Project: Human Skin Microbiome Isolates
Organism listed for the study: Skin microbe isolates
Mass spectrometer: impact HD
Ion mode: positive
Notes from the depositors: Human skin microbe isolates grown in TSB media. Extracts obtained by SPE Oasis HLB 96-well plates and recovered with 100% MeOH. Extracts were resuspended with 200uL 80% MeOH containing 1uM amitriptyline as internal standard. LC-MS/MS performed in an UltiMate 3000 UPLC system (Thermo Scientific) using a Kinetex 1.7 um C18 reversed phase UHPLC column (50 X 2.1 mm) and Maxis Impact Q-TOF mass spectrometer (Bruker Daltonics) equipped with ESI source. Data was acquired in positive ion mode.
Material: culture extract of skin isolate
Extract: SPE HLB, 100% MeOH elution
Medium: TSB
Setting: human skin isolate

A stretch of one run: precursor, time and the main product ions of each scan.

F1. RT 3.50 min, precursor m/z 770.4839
(360.1835 100)
(263.1263 32)
(361.1866 25)
(213.1438 22)
(312.2174 20)
(264.1290 7)
(120.0579 7)
(185.1467 6)
(313.2228 5)
(211.1274 4)
(70.0360 4)
(229.1403 4)

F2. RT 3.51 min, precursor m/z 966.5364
(360.1838 100)
(361.1867 21)
(508.2733 20)
(409.2026 17)
(263.1265 17)
(607.3440 8)
(381.2065 6)
(509.2770 5)
(480.2781 5)

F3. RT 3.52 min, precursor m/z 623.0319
(540.0037 100)
(623.0315 90)
(477.9853 41)
(558.0148 34)
(156.1179 29)
(393.9639 23)
(229.1396 22)
(475.9894 21)
(455.9826 20)
(413.9708 15)
(415.9660 13)
(331.9444 13)
(281.1737 10)
(541.0062 10)
(394.2625 9)
(351.9515 9)
(289.9312 7)
(457.9791 6)

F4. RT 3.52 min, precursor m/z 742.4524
(211.1281 100)
(441.3021 91)
(183.1315 79)
(155.0611 54)
(324.2189 45)
(742.4520 37)
(625.3705 33)
(231.1558 32)
(512.2838 32)
(484.2883 31)
(399.1964 30)
(302.1388 29)
(284.1277 28)
(442.3053 27)
(120.0570 23)
(127.0638 22)
(597.3738 17)
(371.2003 17)

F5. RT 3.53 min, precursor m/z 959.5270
(360.1836 100)
(771.4434 57)
(601.3358 37)
(959.5261 37)
(263.1257 29)
(789.4149 24)
(573.3369 21)
(772.4447 20)
(743.4492 20)
(189.0692 19)
(508.2736 19)
(488.2484 19)
(658.3579 17)
(409.2032 17)
(318.1363 17)
(171.0572 17)
(361.1894 14)
(431.2248 13)

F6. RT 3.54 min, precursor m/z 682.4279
(229.1395 100)
(231.1555 88)
(185.1471 77)
(510.7999 63)
(211.1280 60)
(86.0694 51)
(441.3017 50)
(511.3006 48)
(183.1311 45)
(567.3423 40)
(213.1437 39)
(567.8437 32)
(324.2187 30)
(70.0358 26)
(461.2650 26)
(404.7211 25)
(462.2714 22)
(245.1143 22)

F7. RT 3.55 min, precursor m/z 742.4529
(211.1278 100)
(441.3018 81)
(183.1308 75)
(155.0609 49)
(324.2188 43)
(742.4507 36)
(625.3681 33)
(399.1971 30)
(512.2844 30)
(231.1560 28)
(484.2885 28)
(302.1389 27)
(360.1833 26)
(442.3046 26)
(189.0695 25)
(284.1275 25)
(120.0569 23)
(127.0637 23)

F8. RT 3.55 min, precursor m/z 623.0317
(540.0038 100)
(623.0317 95)
(477.9855 35)
(558.0157 32)
(393.9642 23)
(475.9904 22)
(455.9831 20)
(413.9712 15)
(415.9673 12)
(331.9445 12)
(541.0065 10)
(156.1181 10)
(351.9519 9)
(229.1395 8)
(289.9323 7)
(457.9786 6)
(269.9248 5)
(353.9474 5)

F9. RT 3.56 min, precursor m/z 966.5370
(360.1834 100)
(361.1871 21)
(263.1262 19)
(508.2727 17)
(409.2023 15)
(607.3408 7)
(509.2751 7)
(381.2062 6)
(480.2788 5)

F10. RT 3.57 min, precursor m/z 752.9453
(360.1835 100)
(263.1260 35)
(361.1867 24)
(264.1300 6)
(751.4373 6)
(638.3526 4)

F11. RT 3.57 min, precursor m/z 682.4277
(231.1555 100)
(185.1470 78)
(510.7999 73)
(229.1397 70)
(86.0692 69)
(211.1285 60)
(183.1310 55)
(511.3003 49)
(213.1436 45)
(441.3030 44)
(567.3433 42)
(567.8456 34)
(461.2630 34)
(404.7218 30)
(70.0361 28)
(360.1844 26)
(263.1263 22)
(462.2712 22)

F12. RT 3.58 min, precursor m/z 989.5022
(989.5046 100)
(972.4773 73)
(955.4537 45)
(973.4777 38)
(189.0687 32)
(954.4665 30)
(971.4880 28)
(227.0871 20)
(956.4534 19)
(171.0579 17)
(120.0567 16)
(360.1848 16)
(439.2886 14)
(953.4830 13)
(937.4449 13)
(86.0691 12)
(199.0916 12)
(712.3881 10)

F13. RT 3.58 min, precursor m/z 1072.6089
(1072.6058 100)
(884.5287 65)
(601.3338 52)
(885.5325 36)
(789.4174 35)
(714.4203 29)
(771.4427 29)
(573.3369 29)
(856.5325 25)
(189.0695 20)
(488.2489 19)
(431.2250 19)
(602.3362 18)
(318.1360 18)
(737.4220 17)
(790.4174 14)
(886.5337 11)
(772.4470 11)

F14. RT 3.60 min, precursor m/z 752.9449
(360.1835 100)
(263.1259 36)
(361.1870 25)
(264.1290 6)
(751.4380 5)
(638.3511 5)

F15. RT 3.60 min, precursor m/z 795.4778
(231.1549 100)
(795.4770 96)
(280.1535 62)
(441.3011 52)
(211.1284 50)
(86.0689 50)
(393.2418 43)
(183.1313 42)
(227.0871 40)
(326.1617 38)
(439.2496 33)
(478.2616 32)
(324.2195 31)
(199.0912 30)
(70.0357 30)
(680.3922 27)
(421.2394 26)
(209.0762 26)

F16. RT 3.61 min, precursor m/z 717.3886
(245.0988 100)
(409.2010 53)
(583.3226 44)
(508.2726 40)
(189.0693 30)
(381.2057 20)
(310.1302 20)
(229.1389 19)
(584.3234 19)
(169.1137 18)
(410.2060 14)
(86.0691 14)
(120.0573 14)
(360.1827 13)
(70.0353 12)
(342.1731 12)
(480.2759 12)
(455.2632 12)

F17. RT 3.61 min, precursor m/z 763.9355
(360.1834 100)
(707.3925 36)
(707.8940 32)
(263.1262 30)
(361.1864 22)
(763.9344 19)
(183.1312 19)
(211.1282 18)
(708.3936 16)
(70.0362 6)
(708.8943 6)
(86.0690 5)
(195.0961 5)
(382.1679 5)
(658.8629 4)
(126.0317 4)

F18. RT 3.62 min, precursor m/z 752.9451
(360.1836 100)
(263.1262 38)
(361.1866 26)
(264.1293 6)
(751.4352 5)
(638.3510 4)

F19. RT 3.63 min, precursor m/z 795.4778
(189.0693 100)
(231.1560 77)
(211.1287 60)
(795.4785 58)
(86.0693 57)
(441.3038 55)
(183.1307 54)
(360.1836 52)
(280.1532 45)
(199.0905 41)
(393.2439 36)
(70.0357 33)
(439.2503 33)
(793.5172 32)
(326.1616 32)
(171.0562 32)
(227.0885 31)
(478.2596 31)

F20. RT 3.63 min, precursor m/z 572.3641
(201.1068 100)
(185.1472 69)
(328.1773 53)
(86.0691 41)
(213.1430 33)
(229.1026 29)
(189.0685 19)
(171.0574 17)
(120.0566 16)
(245.1710 14)
(129.0799 14)
(86.0334 13)
(329.1817 12)
(70.0358 11)
(186.1490 10)
(155.0620 10)
(215.0873 10)
(229.1384 9)

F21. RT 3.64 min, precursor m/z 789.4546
(336.1463 100)
(341.2096 40)
(426.3017 39)
(454.2968 29)
(171.0570 28)
(337.1491 26)
(360.1828 21)
(313.2133 19)
(239.1613 17)
(789.4537 17)
(318.1337 15)
(228.1200 14)
(619.3427 12)
(263.1266 11)
(171.0947 11)
(427.3036 10)
(86.0692 10)
(284.1844 10)

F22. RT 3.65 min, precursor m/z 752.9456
(360.1838 100)
(263.1262 37)
(361.1869 23)
(264.1299 6)
(751.4292 6)
(638.3511 4)

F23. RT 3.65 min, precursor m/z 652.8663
(409.2021 100)
(583.3214 67)
(169.1151 61)
(508.2733 55)
(381.2062 51)
(342.1726 47)
(116.0466 43)
(455.2618 41)
(310.1288 32)
(227.0875 28)
(410.2061 25)
(480.2776 25)
(86.0689 22)
(226.1034 22)
(584.3258 21)
(245.1102 21)
(360.1848 21)
(427.2654 20)

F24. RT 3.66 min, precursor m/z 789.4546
(336.1461 100)
(360.1833 97)
(171.0572 49)
(263.1266 49)
(341.2091 47)
(426.3015 44)
(86.0696 29)
(318.1352 29)
(619.3394 28)
(337.1497 28)
(361.1862 27)
(120.0583 26)
(789.4553 25)
(454.2962 20)
(189.0699 19)
(86.0330 18)
(70.0357 17)
(239.1604 17)

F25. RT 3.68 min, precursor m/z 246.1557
(81.0422 100)
(123.0933 69)
(106.0255 54)
(120.0578 23)
(154.0526 21)
(79.0257 15)
(88.0126 13)
(70.0369 13)
(95.0605 13)
(60.0160 9)
(155.0582 8)
(148.9905 8)
(130.9774 7)
(103.0306 6)
(91.0309 6)
(124.0956 6)
(97.0748 6)
(110.0452 5)

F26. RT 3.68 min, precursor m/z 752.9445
(360.1835 100)
(263.1263 30)
(361.1872 23)
(189.0691 11)
(120.0575 6)
(751.3983 6)
(264.1284 5)
(197.1127 5)
(86.0690 5)
(362.1899 5)
(379.1917 4)
(211.1278 4)
(638.3484 4)

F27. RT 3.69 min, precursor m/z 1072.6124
(1072.6088 100)
(884.5284 78)
(789.4172 49)
(601.3359 48)
(885.5298 38)
(771.4417 33)
(714.4200 30)
(189.0702 30)
(573.3392 28)
(431.2235 25)
(790.4213 22)
(856.5359 18)
(602.3354 17)
(488.2458 17)
(318.1353 15)
(360.1843 15)
(772.4415 14)
(686.4254 13)

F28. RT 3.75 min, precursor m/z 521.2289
(521.2289 100)
(512.2237 19)
(512.7254 14)
(499.2154 11)
(507.2298 8)
(499.7177 8)
(184.1887 6)
(490.2111 6)
(506.2223 5)
(490.7090 5)
(513.2218 5)
(136.0539 4)
(507.7319 4)
(120.0418 4)
(500.2197 3)
(503.2180 3)
(503.7181 3)
(506.7237 3)

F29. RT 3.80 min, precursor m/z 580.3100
(298.2265 100)
(182.0994 96)
(169.1143 80)
(86.0690 62)
(70.0358 56)
(229.1390 47)
(197.1119 39)
(231.1558 38)
(129.0788 36)
(135.0227 29)
(155.0625 28)
(239.1275 27)
(189.0696 27)
(263.1290 26)
(183.1292 23)
(251.1292 22)
(209.1136 21)
(360.1887 20)

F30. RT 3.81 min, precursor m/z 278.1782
(191.0680 100)
(218.0933 71)
(233.1176 69)
(117.0460 68)
(205.0842 55)
(105.0448 54)
(91.0277 52)
(155.0652 40)
(179.0665 38)
(204.0760 38)
(203.0687 35)
(178.0594 35)
(192.0735 29)
(278.1778 28)
(129.0471 26)
(193.0828 16)
(217.0854 16)
(115.0302 15)

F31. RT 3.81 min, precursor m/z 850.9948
(437.1981 100)
(231.1557 78)
(169.1143 67)
(409.2018 61)
(441.3024 49)
(338.1258 47)
(550.2844 44)
(211.1287 34)
(183.1309 34)
(438.2019 29)
(607.3085 23)
(324.2199 19)
(551.2877 18)
(86.0693 18)
(360.1852 15)
(442.3042 15)
(410.2026 15)
(197.1124 14)

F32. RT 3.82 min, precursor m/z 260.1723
(81.0421 100)
(123.0930 72)
(102.0298 60)
(120.0413 52)
(74.0313 41)
(98.9499 17)
(79.0267 11)
(130.9784 11)
(95.0589 8)
(67.0249 8)
(148.9932 7)
(110.0478 6)
(116.9636 6)
(75.0350 4)

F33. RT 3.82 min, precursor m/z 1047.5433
(1047.5420 100)
(1030.5215 89)
(245.1001 80)
(1029.5304 71)
(1031.5203 55)
(1012.5145 54)
(227.0876 38)
(805.4526 35)
(1013.5187 33)
(278.1014 30)
(1011.5176 29)
(1032.5248 27)
(656.3849 25)
(189.0682 25)
(360.1852 23)
(1014.5122 22)
(771.4028 21)
(995.4844 21)

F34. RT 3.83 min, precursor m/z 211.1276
(154.0536 100)
(138.1064 99)
(98.0342 80)
(70.0357 78)
(211.1285 67)
(183.1302 44)
(114.0681 26)
(86.0689 16)
(153.0458 11)
(72.0163 8)
(169.0581 8)
(110.0378 7)
(125.0465 7)
(155.0581 7)
(194.0997 7)
(112.0040 7)
(92.9927 6)
(122.9993 6)

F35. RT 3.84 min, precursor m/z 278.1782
(191.0679 100)
(218.0932 65)
(117.0460 65)
(233.1178 63)
(105.0448 56)
(205.0842 52)
(91.0277 47)
(155.0650 38)
(179.0667 37)
(203.0691 35)
(204.0760 34)
(178.0591 32)
(192.0737 28)
(278.1778 27)
(129.0472 25)
(115.0301 16)
(193.0829 15)
(217.0854 13)

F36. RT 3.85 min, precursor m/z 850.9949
(437.1975 100)
(231.1555 63)
(169.1140 54)
(409.2020 52)
(338.1249 47)
(189.0685 38)
(441.3019 38)
(438.2003 34)
(183.1313 34)
(360.1842 32)
(211.1294 32)
(86.0695 28)
(550.2826 26)
(70.0360 23)
(171.0575 22)
(120.0570 22)
(155.0604 21)
(324.2169 20)

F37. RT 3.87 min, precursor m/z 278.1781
(191.0677 100)
(218.0931 66)
(117.0461 64)
(233.1176 64)
(91.0275 55)
(205.0842 55)
(105.0449 46)
(155.0647 38)
(204.0757 36)
(179.0667 35)
(178.0594 33)
(203.0693 33)
(278.1779 33)
(192.0738 30)
(129.0473 24)
(193.0840 21)
(217.0848 14)
(219.0949 14)

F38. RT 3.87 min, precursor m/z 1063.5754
(1063.5734 100)
(433.1883 20)
(631.3807 7)
(198.2050 7)
(227.0877 5)
(586.3588 4)
(136.0534 4)
(434.1889 4)
(517.3365 4)
(278.1015 3)
(415.1772 3)
(547.2344 3)
(614.3553 3)
(314.1241 3)
(632.3854 2)
(840.4530 2)
(320.1140 2)
(528.2367 2)

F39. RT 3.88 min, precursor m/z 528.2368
(528.2366 100)
(519.2312 19)
(519.7325 14)
(506.2237 13)
(423.2069 9)
(514.2379 8)
(520.2332 7)
(506.7231 6)
(198.2051 6)
(513.2307 6)
(497.2170 5)
(514.7404 5)
(510.2260 4)
(136.0533 4)
(497.7199 4)
(510.7284 3)
(513.7336 3)
(505.7275 2)

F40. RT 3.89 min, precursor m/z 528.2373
(528.2363 100)
(519.2304 18)
(519.7319 15)
(506.2237 13)
(423.2089 13)
(520.2314 9)
(506.7234 8)
(514.2394 7)
(497.2182 6)
(513.2311 5)
(514.7402 5)
(497.7172 5)
(510.7219 4)
(136.0543 4)
(424.2119 4)
(510.2242 4)
(198.2063 3)
(492.2220 3)

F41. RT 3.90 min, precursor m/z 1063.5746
(1063.5756 100)
(433.1882 19)
(528.2363 18)
(528.7380 12)
(198.2061 11)
(631.3793 8)
(517.3371 7)
(227.0884 7)
(434.1885 5)
(1061.5764 5)
(314.1250 4)
(547.2305 4)
(278.1013 4)
(415.1757 4)
(586.3594 4)
(614.3525 4)
(632.3795 4)
(1044.5450 3)

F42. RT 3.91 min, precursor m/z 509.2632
(170.1710 100)
(136.0539 82)
(227.0872 28)
(199.0910 19)
(70.0359 18)
(171.1748 17)
(278.1009 15)
(314.1244 15)
(397.1662 14)
(279.0874 12)
(250.1055 12)
(263.1236 12)
(233.0798 11)
(171.0575 11)
(396.1788 11)
(261.0734 11)
(195.1571 11)
(432.2024 11)

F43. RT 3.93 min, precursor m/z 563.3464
(182.0989 100)
(251.1300 57)
(223.1319 53)
(143.0638 33)
(209.1158 33)
(183.1011 28)
(181.0826 25)
(145.0800 24)
(174.0727 21)
(157.0806 20)
(209.0798 19)
(121.0414 19)
(155.0651 19)
(119.0617 19)
(131.0627 18)
(432.2491 18)
(169.0820 17)
(171.0967 17)

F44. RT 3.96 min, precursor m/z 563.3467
(182.0994 100)
(253.1450 41)
(143.0630 40)
(136.0907 38)
(145.0787 33)
(183.0999 30)
(251.1295 29)
(209.1148 26)
(225.1495 25)
(157.0805 25)
(223.1333 24)
(155.0634 23)
(164.0874 21)
(171.0584 21)
(171.0952 19)
(169.0816 19)
(432.2445 19)
(132.0442 19)

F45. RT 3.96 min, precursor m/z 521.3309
(184.1880 100)
(275.0899 20)
(182.0627 20)
(185.1912 17)
(233.0771 16)
(136.0538 12)
(262.0582 10)
(165.0359 9)
(188.0534 9)
(216.0499 8)
(157.0394 7)
(279.0860 6)
(129.0432 5)
(521.3309 4)
(205.0809 4)

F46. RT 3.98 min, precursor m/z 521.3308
(184.1878 100)
(275.0902 24)
(136.0538 22)
(185.1913 20)
(182.0627 18)
(188.0520 15)
(233.0766 14)
(165.0355 14)
(262.0574 11)
(157.0413 11)
(216.0503 8)
(279.0867 7)
(276.0934 7)
(296.1138 6)
(205.0805 6)
(129.0443 5)
(237.0727 5)
(521.3286 4)

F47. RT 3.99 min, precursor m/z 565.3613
(182.0997 100)
(253.1455 41)
(70.0359 40)
(143.0640 40)
(157.0801 37)
(251.1297 35)
(145.0780 34)
(155.0635 33)
(563.3550 32)
(183.1012 30)
(223.1323 29)
(225.1491 25)
(121.0409 24)
(565.3644 23)
(423.2058 23)
(358.1838 22)
(171.0568 22)
(260.1126 22)

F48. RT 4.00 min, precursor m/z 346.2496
(106.0250 100)
(120.0417 86)
(102.0296 42)
(135.0941 25)
(74.0308 21)
(88.0121 18)
(95.0589 17)
(109.0766 17)
(83.0580 16)
(310.2293 13)
(155.0649 13)
(121.0778 13)
(149.1105 12)
(93.0436 11)
(81.0424 10)
(97.0755 10)
(97.0383 9)
(123.0936 9)

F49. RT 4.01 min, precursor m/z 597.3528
(182.0991 100)
(215.1273 74)
(503.3104 67)
(157.0807 59)
(145.0794 36)
(173.1131 32)
(183.0998 27)
(136.0896 25)
(197.1139 24)
(165.0712 23)
(169.0825 22)
(133.0790 22)
(206.1014 21)
(129.0792 20)
(143.0623 18)
(155.0642 18)
(216.1301 17)
(239.1276 17)

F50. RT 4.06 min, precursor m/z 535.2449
(535.2451 100)
(526.2400 19)
(526.7404 14)
(513.2319 13)
(521.2457 8)
(513.7346 7)
(527.2402 6)
(504.2263 5)
(520.2402 5)
(521.7488 4)
(504.7273 4)
(517.7325 4)
(517.2349 4)
(520.7407 3)
(198.2046 3)
(512.7409 3)
(512.2417 2)
(514.2346 2)

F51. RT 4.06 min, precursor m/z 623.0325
(540.0043 100)
(623.0322 91)
(477.9856 39)
(558.0161 33)
(475.9900 23)
(393.9639 22)
(455.9831 20)
(413.9709 16)
(415.9670 14)
(331.9447 11)
(541.0064 10)
(351.9516 8)
(289.9321 7)
(457.9784 7)
(353.9469 5)
(395.9596 4)
(333.9405 4)
(287.9366 4)

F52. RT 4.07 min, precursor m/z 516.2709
(184.1879 100)
(136.0536 91)
(227.0880 27)
(199.0911 18)
(278.1014 16)
(209.1742 16)
(250.1049 14)
(185.1918 13)
(233.0781 13)
(137.0565 13)
(296.1131 12)
(397.1656 12)
(314.1245 11)
(87.0282 9)
(415.1785 9)
(261.0744 9)
(340.2498 8)
(70.0364 8)

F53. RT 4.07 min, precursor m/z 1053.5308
(1053.5299 100)
(535.2454 66)
(535.7468 37)
(536.2479 13)
(1031.5487 12)
(1014.5236 8)
(1032.5533 7)
(1025.4692 6)
(997.4966 4)
(1015.5237 4)
(1026.4725 3)
(536.7487 3)
(995.4576 3)
(998.4995 3)

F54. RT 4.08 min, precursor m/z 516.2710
(184.1879 100)
(136.0537 85)
(227.0876 30)
(199.0908 18)
(278.1011 16)
(185.1913 16)
(209.1737 15)
(250.1044 13)
(233.0781 13)
(296.1134 13)
(314.1237 12)
(397.1664 11)
(137.0568 10)
(70.0360 10)
(87.0284 9)
(261.0748 9)
(307.0816 8)
(379.1547 7)

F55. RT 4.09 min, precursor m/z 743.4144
(182.0994 100)
(251.1295 50)
(432.2483 45)
(223.1333 23)
(563.3459 19)
(234.0981 17)
(433.2512 16)
(209.1167 15)
(449.2756 15)
(183.1016 14)
(252.1324 14)
(382.2300 12)
(145.0800 12)
(136.0900 10)
(564.3488 10)
(253.1445 9)
(260.1150 9)
(157.0811 9)

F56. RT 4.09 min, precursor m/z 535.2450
(535.2452 100)
(526.2401 18)
(526.7404 14)
(513.2317 10)
(198.2049 10)
(513.7336 7)
(521.2462 7)
(527.2405 6)
(504.2277 5)
(520.2399 4)
(521.7487 4)
(504.7264 4)
(514.2360 3)
(275.0905 3)
(517.2325 3)
(520.7393 3)
(517.7321 3)
(512.7388 3)

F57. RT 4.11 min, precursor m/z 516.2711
(184.1880 100)
(136.0538 89)
(227.0881 28)
(199.0911 18)
(209.1738 18)
(278.1014 17)
(185.1912 16)
(233.0774 15)
(314.1237 14)
(397.1650 12)
(250.1046 11)
(296.1127 11)
(137.0573 10)
(70.0361 9)
(261.0745 9)
(87.0282 9)
(307.0822 8)
(279.0858 8)

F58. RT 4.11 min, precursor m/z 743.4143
(182.0994 100)
(251.1295 38)
(432.2478 33)
(253.1449 25)
(223.1328 20)
(565.3600 18)
(183.1014 16)
(234.0981 15)
(563.3466 14)
(209.1154 14)
(384.2456 12)
(433.2511 11)
(382.2307 10)
(136.0900 10)
(434.2610 9)
(225.1481 9)
(145.0800 9)
(449.2747 9)

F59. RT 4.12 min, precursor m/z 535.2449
(535.2452 100)
(526.2399 17)
(526.7396 13)
(513.2328 12)
(198.2049 11)
(521.2466 7)
(513.7338 7)
(504.2260 6)
(527.2422 6)
(520.2404 5)
(521.7490 4)
(504.7289 4)
(517.7332 4)
(517.2344 4)
(520.7405 3)
(275.0910 3)
(182.0628 3)
(136.0541 3)

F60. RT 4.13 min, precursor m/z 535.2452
(535.2440 100)
(526.2392 19)
(526.7390 14)
(513.2313 13)
(513.7319 8)
(521.2444 7)
(198.2044 7)
(527.2409 7)
(504.2239 6)
(521.7468 5)
(504.7263 4)
(520.2403 4)
(514.2322 3)
(517.2341 3)
(517.7339 3)
(512.7357 3)
(136.0533 3)
(275.0899 2)

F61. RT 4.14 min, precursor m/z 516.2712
(184.1879 100)
(136.0538 95)
(227.0873 29)
(253.1448 20)
(199.0904 19)
(278.1005 16)
(233.0776 16)
(296.1135 15)
(185.1909 14)
(209.1738 14)
(250.1055 13)
(70.0358 12)
(397.1656 11)
(314.1258 11)
(87.0283 10)
(415.1764 9)
(137.0575 8)
(307.0830 8)

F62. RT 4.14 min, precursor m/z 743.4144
(182.0994 100)
(253.1455 32)
(251.1295 31)
(432.2478 25)
(565.3611 22)
(223.1328 17)
(234.0980 16)
(183.1015 15)
(384.2451 14)
(225.1485 13)
(563.3484 12)
(209.1165 12)
(145.0799 11)
(433.2509 10)
(157.0809 10)
(434.2626 9)
(270.1729 9)
(260.1143 9)

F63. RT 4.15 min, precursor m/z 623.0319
(540.0040 100)
(623.0315 95)
(477.9852 39)
(558.0150 34)
(393.9642 24)
(475.9894 22)
(455.9827 20)
(413.9713 15)
(415.9664 13)
(331.9452 12)
(541.0078 11)
(351.9518 8)
(289.9326 6)
(457.9793 6)
(621.3524 6)
(373.9566 5)
(353.9470 5)
(290.9164 5)

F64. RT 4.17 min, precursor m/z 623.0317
(540.0040 100)
(623.0313 89)
(477.9858 38)
(558.0151 34)
(393.9640 25)
(475.9898 23)
(455.9835 20)
(413.9710 15)
(415.9662 14)
(331.9443 13)
(541.0062 10)
(351.9529 9)
(289.9314 8)
(457.9798 7)
(287.9357 5)
(290.9178 5)
(353.9473 5)
(125.9685 5)

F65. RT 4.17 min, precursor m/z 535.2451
(535.2448 100)
(526.2411 23)
(526.7405 20)
(521.2521 15)
(513.2373 13)
(525.2558 12)
(198.2039 12)
(136.0533 11)
(512.2448 10)
(382.2280 10)
(513.7311 8)
(504.2265 8)
(419.1917 8)
(512.7383 7)
(527.2464 7)
(485.7184 7)
(485.2121 7)
(129.0783 6)

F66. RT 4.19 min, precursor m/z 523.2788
(198.2046 100)
(136.0536 83)
(227.0876 28)
(199.2080 18)
(278.1010 17)
(199.0908 15)
(314.1239 15)
(397.1657 14)
(250.1048 13)
(296.1140 13)
(233.0769 13)
(137.0567 9)
(87.0284 9)
(354.2667 8)
(70.0361 8)
(261.0746 8)
(307.0817 7)
(379.1538 7)

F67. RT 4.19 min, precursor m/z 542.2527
(542.2528 100)
(533.2472 17)
(533.7473 13)
(520.2399 12)
(520.7419 7)
(534.2499 6)
(528.2549 6)
(511.2332 5)
(527.2473 4)
(528.7560 4)
(511.7370 4)
(524.7396 3)
(524.2416 3)
(521.2437 3)
(519.7449 2)
(527.7471 2)
(198.2039 2)
(519.2493 2)

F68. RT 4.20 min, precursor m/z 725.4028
(182.0992 100)
(251.1301 57)
(432.2475 46)
(223.1326 30)
(542.2526 29)
(253.1445 22)
(184.1142 22)
(234.0980 22)
(563.3464 22)
(145.0804 21)
(209.1163 21)
(183.1019 20)
(449.2769 19)
(542.7545 18)
(252.1310 17)
(565.3619 17)
(382.2293 17)
(433.2509 15)

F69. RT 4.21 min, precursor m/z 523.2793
(198.2045 100)
(136.0537 86)
(227.0875 27)
(199.2076 18)
(199.0904 17)
(278.1013 15)
(250.1049 14)
(233.0776 14)
(314.1246 13)
(296.1118 12)
(397.1657 10)
(87.0281 10)
(137.0570 10)
(261.0742 9)
(354.2675 9)
(223.1901 8)
(307.0817 8)
(379.1536 8)

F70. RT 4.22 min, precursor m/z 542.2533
(542.2524 100)
(533.2474 16)
(533.7476 12)
(520.2408 10)
(520.7407 7)
(534.2488 6)
(528.2538 5)
(511.2331 5)
(528.7540 5)
(527.2468 4)
(511.7340 4)
(527.7480 3)
(521.2421 3)
(524.2411 3)
(519.7441 3)
(524.7375 3)
(534.7483 2)
(506.2408 2)

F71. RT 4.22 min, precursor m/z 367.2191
(131.0630 100)
(155.0650 94)
(105.0447 82)
(129.0470 79)
(169.0821 74)
(167.0660 70)
(181.0830 70)
(145.0796 60)
(143.0638 60)
(117.0458 59)
(195.0990 49)
(91.0278 48)
(141.0481 48)
(183.0983 48)
(171.0982 47)
(157.0805 44)
(133.0428 36)
(197.1156 35)

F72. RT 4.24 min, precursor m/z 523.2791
(198.2049 100)
(136.0537 89)
(227.0874 28)
(199.2081 20)
(199.0907 17)
(278.1018 15)
(233.0771 14)
(314.1247 14)
(250.1045 12)
(296.1140 11)
(70.0356 10)
(397.1658 10)
(87.0281 9)
(354.2672 9)
(414.1911 8)
(307.0815 8)
(137.0569 7)
(223.1903 7)

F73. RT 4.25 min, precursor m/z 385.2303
(131.0631 100)
(117.0460 76)
(129.0474 73)
(155.0649 54)
(157.0811 52)
(167.0655 52)
(169.0814 42)
(143.0648 40)
(145.0798 33)
(171.0975 33)
(181.0827 29)
(91.0280 27)
(207.1004 26)
(141.0481 24)
(213.1480 23)
(105.0449 23)
(145.0440 22)
(119.0614 21)

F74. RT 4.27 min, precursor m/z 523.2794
(198.2046 100)
(136.0536 90)
(227.0874 23)
(199.0902 18)
(278.1010 18)
(199.2085 17)
(250.1048 14)
(314.1252 14)
(233.0769 13)
(296.1129 11)
(70.0357 10)
(223.1893 9)
(87.0283 8)
(397.1649 8)
(261.0727 8)
(137.0568 7)
(415.1805 7)
(414.1944 7)
